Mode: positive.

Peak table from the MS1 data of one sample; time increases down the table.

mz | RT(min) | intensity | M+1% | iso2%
731.242 | 5.30 | 2.4e1 | - | -
758.205 | 5.31 | 6.2e1 | - | -
525.126 | 5.31 | 6.0e1 | - | -
330.072 | 5.31 | 3.5e1 | - | -
958.268 | 5.31 | 2.4e1 | - | -
522.250 | 5.32 | 9.1e1 | - | -
1009.185 | 5.32 | 8.0e1 | - | -
565.164 | 5.32 | 5.6e1 | - | -
925.240 | 5.33 | 6.5e1 | - | -
999.245 | 5.33 | 6.3e1 | 48 | -
1035.303 | 5.33 | 2.8e1 | - | -
1470.350 | 5.33 | 2.7e1 | - | -
689.214 | 5.33 | 2.7e1 | - | -
948.459 | 5.34 | 2.3e1 | - | -
211.094 | 5.34 | 2.0e1 | - | -
351.068 | 5.35 | 8.2e1 | - | -
799.180 | 5.35 | 3.1e1 | 48 | -
815.199 | 5.36 | 5.9e1 | - | -
253.141 | 5.36 | 2.4e1 | - | -
267.065 | 5.36 | 2.1e1 | - | -
128.954 | 5.38 | 4.9e1 | - | -
835.274 | 5.40 | 5.6e1 | - | -
837.261 | 5.40 | 3.4e1 | - | -
816.209 | 5.40 | 2.3e1 | - | -
141.960 | 5.40 | 2.9e1 | - | -
141.957 | 5.41 | 3.4e1 | - | -
449.102 | 5.41 | 3.3e1 | - | -
520.230 | 5.42 | 6.6e1 | - | -
867.260 | 5.42 | 3.0e1 | 53 | -
355.111 | 5.42 | 2.7e1 | - | -
775.214 | 5.45 | 3.5e1 | - | -
491.120 | 5.47 | 8.5e1 | 50 | -
141.959 | 5.47 | 2.9e1 | - | -
803.266 | 5.47 | 2.3e1 | - | -
741.217 | 5.48 | 3.4e1 | - | -
743.230 | 5.48 | 2.6e1 | - | -
175.152 | 5.50 | 7.0e1 | - | -
740.252 | 5.51 | 3.0e1 | - | -
186.960 | 5.51 | 2.6e1 | - | -
890.579 | 5.51 | 2.1e1 | - | -
829.221 | 5.51 | 2.8e1 | - | -
754.255 | 5.53 | 5.5e1 | - | -
963.279 | 5.53 | 3.8e1 | - | -
681.207 | 5.53 | 2.9e1 | - | -
671.198 | 5.54 | 8.4e1 | 40 | -
759.216 | 5.54 | 7.7e1 | 29 | -
1377.412 | 5.54 | 3.3e1 | - | -
516.152 | 5.54 | 3.2e1 | - | -
649.267 | 5.55 | 7.1e1 | - | -
285.170 | 5.55 | 5.6e1 | - | -
491.128 | 5.56 | 4.7e1 | - | -
835.265 | 5.56 | 6.0e1 | - | -
429.167 | 5.56 | 3.1e1 | - | -
823.227 | 5.56 | 2.3e1 | - | -
716.197 | 5.57 | 5.4e1 | 48 | -
613.304 | 5.58 | 6.1e1 | - | -
141.961 | 5.58 | 3.5e1 | - | -
742.263 | 5.59 | 4.0e1 | - | -
771.222 | 5.60 | 2.7e1 | - | -
141.959 | 5.62 | 2.9e1 | - | -
741.223 | 5.63 | 6.4e1 | - | -
681.189 | 5.65 | 2.7e1 | - | -
491.117 | 5.65 | 2.7e1 | - | -
563.280 | 5.66 | 4.8e1 | - | -
519.246 | 5.66 | 3.2e1 | - | -
600.319 | 5.66 | 2.3e1 | - | -
564.292 | 5.66 | 2.0e1 | - | -
128.952 | 5.67 | 4.9e1 | - | -
186.958 | 5.67 | 3.0e1 | - | -
772.233 | 5.68 | 5.4e1 | - | -
589.152 | 5.70 | 4.1e1 | - | -
431.191 | 5.72 | 4.4e1 | - | -
141.962 | 5.72 | 3.0e1 | - | -
186.961 | 5.73 | 3.0e1 | - | -
712.209 | 5.73 | 4.8e1 | 34 | -
515.254 | 5.73 | 2.9e1 | - | -
655.173 | 5.76 | 2.5e1 | - | -
549.126 | 5.78 | 5.3e1 | - | -
330.070 | 5.78 | 2.9e1 | - | -
595.293 | 5.79 | 3.0e1 | - | -
271.191 | 5.80 | 9.1e1 | - | -
666.216 | 5.80 | 6.0e1 | 54 | -
451.254 | 5.80 | 5.5e1 | - | -
659.157 | 5.81 | 3.8e1 | - | -
636.299 | 5.81 | 3.1e1 | - | -
671.202 | 5.81 | 1.9e1 | - | -
635.285 | 5.82 | 7.8e1 | - | -
580.129 | 5.82 | 2.6e1 | - | -
186.959 | 5.83 | 2.8e1 | - | -
113.965 | 5.85 | 6.0e1 | - | -
219.102 | 5.85 | 4.7e1 | - | -
165.024 | 5.85 | 2.1e1 | - | -
227.025 | 5.86 | 3.7e1 | - | -
351.072 | 5.86 | 3.0e1 | - | -
569.133 | 5.87 | 4.8e1 | - | -
141.961 | 5.87 | 3.5e1 | - | -
253.150 | 5.87 | 2.5e1 | - | -
112.017 | 5.89 | 2.1e1 | - | -
329.981 | 5.89 | 9.1e1 | - | -
775.224 | 5.90 | 4.3e1 | - | -
121.028 | 5.91 | 3.6e1 | - | -
493.130 | 5.92 | 3.0e1 | - | -
358.138 | 5.93 | 3.3e1 | - | -
689.211 | 5.94 | 5.3e1 | - | -
341.141 | 5.94 | 3.1e1 | - | -
1571.773 | 5.94 | 2.0e1 | - | -
717.210 | 5.95 | 3.4e1 | - | -
1286.240 | 5.95 | 2.7e1 | - | -
725.243 | 5.95 | 2.5e1 | - | -
685.179 | 5.97 | 5.2e1 | - | -
211.133 | 6.00 | 3.4e1 | - | -
741.193 | 6.00 | 2.4e1 | - | -
285.169 | 6.00 | 2.8e1 | - | -
631.167 | 6.05 | 8.0e1 | - | -
141.960 | 6.05 | 3.6e1 | - | -
433.241 | 6.05 | 3.3e1 | - | -
473.236 | 6.05 | 4.4e1 | - | -
353.086 | 6.05 | 3.9e1 | - | -
186.958 | 6.05 | 3.1e1 | - | -
470.107 | 6.05 | 2.9e1 | - | -
775.205 | 6.06 | 7.1e1 | 49 | -
271.190 | 6.06 | 3.9e1 | - | -
827.274 | 6.09 | 4.2e1 | - | -
681.179 | 6.09 | 2.7e1 | - | -
331.082 | 6.10 | 4.9e1 | - | -
527.148 | 6.10 | 3.4e1 | - | -
515.121 | 6.11 | 4.3e1 | - | -
761.197 | 6.11 | 3.1e1 | - | -
671.192 | 6.11 | 5.9e1 | - | -
629.139 | 6.12 | 5.5e1 | 43 | -
711.195 | 6.13 | 5.2e1 | - | -
829.294 | 6.13 | 2.2e1 | - | -
154.994 | 6.14 | 1.9e1 | - | -
669.184 | 6.16 | 3.2e1 | - | -
186.955 | 6.16 | 3.1e1 | - | -
779.248 | 6.16 | 2.2e1 | - | -
130.967 | 6.18 | 6.5e1 | - | -
141.962 | 6.20 | 3.9e1 | - | -
447.221 | 6.22 | 3.7e1 | - | -
478.139 | 6.22 | 2.3e1 | - | -
186.960 | 6.23 | 3.4e1 | - | -
227.026 | 6.23 | 2.1e1 | - | -
342.312 | 6.24 | 7.2e1 | - | -
659.200 | 6.24 | 4.7e1 | 35 | -
643.164 | 6.24 | 3.8e1 | - | -
115.076 | 6.24 | 3.3e1 | - | -
823.331 | 6.24 | 3.2e1 | - | -
801.219 | 6.24 | 2.7e1 | - | -
288.064 | 6.28 | 5.6e1 | - | -
271.195 | 6.28 | 2.6e1 | - | -
331.082 | 6.29 | 4.0e1 | - | -
141.961 | 6.29 | 2.7e1 | - | -
509.150 | 6.30 | 4.1e1 | - | -
209.155 | 6.31 | 5.1e1 | - | -
197.154 | 6.31 | 3.8e1 | - | -
806.340 | 6.31 | 2.7e1 | - | -
433.143 | 6.31 | 2.1e1 | - | -
613.152 | 6.32 | 6.5e1 | - | -
161.132 | 6.33 | 6.6e1 | - | -
683.356 | 6.33 | 6.6e1 | - | -
257.230 | 6.33 | 4.4e1 | - | -
807.346 | 6.33 | 2.2e1 | - | -
422.277 | 6.33 | 3.3e1 | - | -
394.245 | 6.33 | 2.5e1 | - | -
301.255 | 6.34 | 8.3e1 | 21 | -
714.286 | 6.34 | 5.5e1 | 59 | 24
141.958 | 6.34 | 3.2e1 | - | -
643.369 | 6.34 | 2.8e1 | - | -
515.113 | 6.36 | 5.9e1 | - | -
457.115 | 6.37 | 6.1e1 | - | -
478.153 | 6.38 | 4.3e1 | - | -
295.106 | 6.38 | 1.9e1 | - | -
442.271 | 6.38 | 4.5e1 | - | -
873.182 | 6.41 | 3.8e1 | 64 | -
605.285 | 6.41 | 3.1e1 | 39 | -
803.229 | 6.41 | 2.8e1 | - | -
778.225 | 6.41 | 2.2e1 | - | -
547.286 | 6.42 | 6.3e1 | - | -
556.168 | 6.42 | 2.1e1 | - | -
186.960 | 6.44 | 3.9e1 | - | -
749.232 | 6.45 | 2.6e1 | - | -
269.136 | 6.45 | 2.2e1 | - | -
729.203 | 6.46 | 8.1e1 | - | -
669.185 | 6.46 | 4.7e1 | - | -
730.219 | 6.48 | 3.7e1 | - | -
166.084 | 6.48 | 2.6e1 | - | -
407.127 | 6.52 | 2.2e1 | - | -
141.960 | 6.55 | 3.6e1 | - | -
699.196 | 6.57 | 4.8e1 | - | -
128.952 | 6.59 | 5.3e1 | - | -
130.969 | 6.62 | 5.9e1 | - | -
800.296 | 6.62 | 4.9e1 | 79 | -
315.235 | 6.63 | 8.1e1 | - | -
769.366 | 6.63 | 5.6e1 | - | -
271.206 | 6.64 | 4.8e1 | - | -
567.315 | 6.64 | 4.4e1 | - | -
531.291 | 6.64 | 3.4e1 | - | -
711.356 | 6.64 | 2.8e1 | - | -
550.305 | 6.65 | 3.9e1 | - | -
729.357 | 6.65 | 3.8e1 | - | -
317.243 | 6.76 | 2.3e1 | - | -
141.961 | 6.77 | 3.9e1 | - | -
285.172 | 6.83 | 5.5e1 | - | -
130.968 | 6.88 | 6.2e1 | - | -
112.016 | 6.90 | 3.3e1 | - | -
111.984 | 6.90 | 2.4e1 | - | -
112.014 | 6.94 | 3.5e1 | - | -
186.958 | 6.97 | 3.6e1 | - | -
599.306 | 6.98 | 5.6e1 | - | -
141.958 | 6.99 | 3.5e1 | - | -
616.292 | 6.99 | 2.4e1 | - | -
631.155 | 6.99 | 2.1e1 | - | -
519.123 | 7.00 | 2.9e1 | - | -
557.165 | 7.01 | 6.5e1 | 33 | -
110.018 | 7.04 | 1.9e1 | - | -
839.244 | 7.05 | 2.2e1 | - | -
330.076 | 7.06 | 5.8e1 | - | -
715.072 | 7.06 | 4.4e1 | - | -
330.070 | 7.07 | 5.0e1 | - | -
429.996 | 7.07 | 3.6e1 | - | -
549.134 | 7.09 | 4.6e1 | - | -
426.025 | 7.09 | 2.5e1 | - | -
128.955 | 7.10 | 3.8e1 | - | -
713.220 | 7.11 | 3.2e1 | - | -
302.075 | 7.12 | 4.6e1 | - | -
177.129 | 7.14 | 5.2e1 | - | -
695.404 | 7.14 | 2.9e1 | 35 | -
680.440 | 7.15 | 5.5e1 | - | -
559.269 | 7.15 | 2.1e1 | - | -
367.185 | 7.15 | 4.7e1 | - | -
159.116 | 7.15 | 4.3e1 | - | -
487.342 | 7.15 | 3.2e1 | - | -
682.209 | 7.15 | 2.6e1 | - | -
374.288 | 7.16 | 6.2e1 | - | -
171.102 | 7.16 | 2.3e1 | - | -
594.279 | 7.16 | 2.2e1 | - | -
1091.509 | 7.16 | 2.0e1 | - | -
277.209 | 7.17 | 3.3e1 | - | -
692.359 | 7.17 | 2.5e1 | - | -
717.367 | 7.17 | 2.3e1 | - | -
167.147 | 7.17 | 2.0e1 | - | -
505.350 | 7.18 | 5.6e1 | 35 | -
307.086 | 7.18 | 4.4e1 | - | -
681.417 | 7.18 | 3.6e1 | - | -
133.102 | 7.18 | 2.6e1 | - | -
149.133 | 7.19 | 8.5e1 | - | -
266.061 | 7.19 | 7.6e1 | - | -
213.150 | 7.19 | 3.9e1 | - | -
311.217 | 7.19 | 3.6e1 | - | -
387.152 | 7.19 | 3.5e1 | - | -
708.371 | 7.19 | 3.4e1 | - | -
621.436 | 7.19 | 3.0e1 | - | -
257.191 | 7.20 | 6.2e1 | - | -
557.168 | 7.21 | 6.7e1 | - | -
135.119 | 7.21 | 2.4e1 | - | -
661.277 | 7.21 | 2.2e1 | - | -
141.962 | 7.23 | 3.9e1 | - | -
616.286 | 7.23 | 2.2e1 | - | -
115.967 | 7.24 | 2.0e1 | - | -
186.960 | 7.26 | 3.7e1 | - | -
659.140 | 7.26 | 2.3e1 | - | -
128.952 | 7.29 | 5.2e1 | - | -
659.131 | 7.32 | 2.7e1 | - | -
141.958 | 7.33 | 4.6e1 | - | -
111.984 | 7.34 | 2.7e1 | - | -
432.111 | 7.42 | 2.3e1 | - | -
113.965 | 7.43 | 5.9e1 | - | -
401.175 | 7.43 | 5.5e1 | - | -
401.182 | 7.44 | 6.1e1 | - | -
141.960 | 7.44 | 3.4e1 | - | -
396.225 | 7.44 | 3.0e1 | 27 | -
186.956 | 7.46 | 3.2e1 | - | -
141.962 | 7.49 | 3.6e1 | - | -
510.191 | 7.49 | 2.3e1 | - | -
147.117 | 7.50 | 7.3e1 | - | -
238.068 | 7.50 | 3.5e1 | - | -
285.062 | 7.50 | 2.3e1 | - | -
323.084 | 7.51 | 4.3e1 | 37 | -
128.951 | 7.52 | 4.6e1 | - | -
367.149 | 7.55 | 3.0e1 | - | -
355.240 | 7.55 | 3.0e1 | - | -
307.087 | 7.56 | 7.8e1 | - | -
613.297 | 7.56 | 7.3e1 | - | -
278.224 | 7.56 | 5.3e1 | - | -
718.408 | 7.56 | 5.1e1 | - | -
251.126 | 7.56 | 3.3e1 | - | -
253.073 | 7.56 | 2.1e1 | - | -
376.304 | 7.57 | 4.5e1 | - | -
177.130 | 7.57 | 4.5e1 | - | -
133.104 | 7.57 | 2.9e1 | - | -
151.114 | 7.57 | 2.0e1 | - | -
149.134 | 7.58 | 7.6e1 | - | -
385.167 | 7.59 | 8.3e1 | - | -
362.285 | 7.59 | 3.9e1 | - | -
196.145 | 7.59 | 3.3e1 | - | -
362.292 | 7.60 | 3.4e1 | - | -
366.148 | 7.61 | 7.8e1 | - | -
278.219 | 7.61 | 5.0e1 | - | -
159.118 | 7.61 | 4.5e1 | - | -
267.070 | 7.62 | 4.1e1 | - | -
720.402 | 7.63 | 3.1e1 | - | -
685.455 | 7.63 | 3.1e1 | - | -
1097.557 | 7.63 | 3.0e1 | - | -
348.273 | 7.63 | 2.3e1 | - | -
426.175 | 7.63 | 2.0e1 | - | -
149.132 | 7.64 | 8.6e1 | - | -
177.126 | 7.64 | 5.4e1 | - | -
213.149 | 7.64 | 5.2e1 | - | -
167.143 | 7.64 | 3.5e1 | - | -
718.418 | 7.64 | 5.8e1 | - | -
603.320 | 7.64 | 4.5e1 | - | -
301.252 | 7.64 | 2.3e1 | - | -
135.118 | 7.65 | 8.3e1 | - | -
133.101 | 7.65 | 6.8e1 | - | -
167.147 | 7.65 | 3.4e1 | - | -
866.387 | 7.65 | 3.0e1 | - | -
569.361 | 7.65 | 2.7e1 | - | -
427.192 | 7.65 | 2.1e1 | - | -
107.083 | 7.68 | 2.8e1 | - | -
215.164 | 7.68 | 2.4e1 | - | -
198.158 | 7.69 | 3.8e1 | - | -
123.082 | 7.70 | 2.5e1 | - | -
137.132 | 7.70 | 7.6e1 | - | -
121.101 | 7.70 | 4.1e1 | - | -
280.094 | 7.70 | 3.2e1 | - | -
453.275 | 7.71 | 6.3e1 | - | -
273.080 | 7.71 | 5.5e1 | - | -
467.265 | 7.71 | 4.9e1 | - | -
749.296 | 7.72 | 7.0e1 | - | -
115.075 | 7.72 | 2.3e1 | - | -
487.235 | 7.73 | 7.5e1 | - | -
452.222 | 7.73 | 5.7e1 | - | -
750.309 | 7.73 | 5.0e1 | - | -
105.070 | 7.73 | 4.4e1 | - | -
740.347 | 7.73 | 2.9e1 | - | -
761.299 | 7.73 | 2.5e1 | - | -
753.337 | 7.73 | 2.3e1 | - | -
1463.714 | 7.73 | 2.2e1 | - | -
119.086 | 7.74 | 7.4e1 | - | -
480.236 | 7.74 | 6.6e1 | - | -
270.087 | 7.74 | 4.2e1 | - | -
536.145 | 7.74 | 2.4e1 | - | -
718.383 | 7.74 | 2.1e1 | - | -
215.168 | 7.74 | 2.1e1 | - | -
268.082 | 7.75 | 3.0e1 | - | -
115.966 | 7.81 | 2.0e1 | - | -
111.984 | 7.81 | 2.0e1 | - | -
257.226 | 7.89 | 7.6e1 | - | -
505.286 | 7.89 | 3.7e1 | - | -
680.270 | 7.89 | 3.3e1 | - | -
301.254 | 7.90 | 8.4e1 | - | -
568.324 | 7.91 | 5.2e1 | - | -
551.316 | 7.92 | 3.2e1 | - | -
547.301 | 7.92 | 2.4e1 | - | -
682.269 | 7.94 | 2.9e1 | - | -
467.280 | 7.94 | 2.4e1 | - | -
640.248 | 7.94 | 2.3e1 | - | -
110.018 | 7.94 | 2.2e1 | - | -
111.984 | 7.95 | 2.5e1 | - | -
602.352 | 7.96 | 4.3e1 | - | -
608.307 | 7.97 | 5.0e1 | - | -
505.275 | 7.97 | 4.2e1 | - | -
639.246 | 7.97 | 7.5e1 | - | -
257.225 | 7.98 | 7.3e1 | - | -
283.241 | 7.98 | 6.0e1 | - | -
513.285 | 7.98 | 4.3e1 | - | -
679.268 | 7.98 | 3.0e1 | - | -
684.253 | 7.98 | 2.1e1 | - | -
257.229 | 7.99 | 7.8e1 | - | -
531.294 | 8.01 | 8.7e1 | 36 | -
605.279 | 8.01 | 2.1e1 | - | -
141.961 | 8.03 | 4.6e1 | - | -
485.294 | 8.03 | 2.6e1 | 27 | -
299.233 | 8.03 | 2.5e1 | - | -
186.957 | 8.08 | 3.8e1 | - | -
111.980 | 8.09 | 2.1e1 | - | -
130.967 | 8.11 | 5.3e1 | - | -
110.019 | 8.12 | 1.9e1 | - | -
115.967 | 8.13 | 2.6e1 | - | -
467.273 | 8.14 | 2.0e1 | - | -
149.023 | 8.14 | 2.2e1 | - | -
141.961 | 8.16 | 4.5e1 | - | -
111.985 | 8.25 | 2.3e1 | - | -
186.958 | 8.26 | 4.6e1 | - | -
467.272 | 8.27 | 2.2e1 | - | -
141.959 | 8.32 | 4.7e1 | - | -
111.981 | 8.34 | 2.6e1 | - | -
130.967 | 8.40 | 5.1e1 | - | -
113.965 | 8.41 | 6.1e1 | - | -
141.963 | 8.41 | 5.0e1 | - | -
497.305 | 8.54 | 2.5e1 | - | -
128.952 | 8.57 | 5.0e1 | - | -
110.018 | 8.58 | 2.8e1 | - | -
111.985 | 8.58 | 2.6e1 | - | -
265.107 | 8.59 | 3.9e1 | - | -
139.990 | 8.63 | 2.0e1 | - | -
141.960 | 8.65 | 3.9e1 | - | -
265.105 | 8.70 | 3.7e1 | - | -
141.958 | 8.75 | 3.3e1 | - | -
154.996 | 8.76 | 2.0e1 | - | -
